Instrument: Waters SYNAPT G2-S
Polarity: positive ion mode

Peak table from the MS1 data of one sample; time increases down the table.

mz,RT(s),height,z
127.9729,854,4.1e2,-
178.9062,854,3.6e2,-
179.0629,854,3.3e2,-
334.8174,854,3.1e2,-
180.4259,854,2.9e2,-
122.9693,854,2.9e2,-
189.8651,854,2.8e2,-
331.8829,854,2.6e2,-
187.9069,854,2.5e2,-
202.8941,854,1.8e2,-
169.9134,857,4.6e2,-
305.8646,857,3.5e2,-
204.9478,857,3.4e2,-
311.8384,857,3.1e2,-
232.8688,857,3.1e2,-
280.8701,857,2.6e2,-
197.9105,862,1.0e3,-
234.9422,862,6.5e2,-
270.8877,862,3.6e2,-
231.9591,862,3.0e2,-
517.7293,862,2.0e2,-
261.8562,865,3.7e2,-
172.9239,865,2.6e2,-
147.9119,865,1.9e2,-
395.7580,865,1.6e2,-
365.1079,874,6.9e2,-
153.9198,874,4.9e2,-
140.9707,874,3.9e2,-
179.9883,874,3.2e2,-
144.9925,874,3.1e2,-
158.1182,890,4.3e2,-
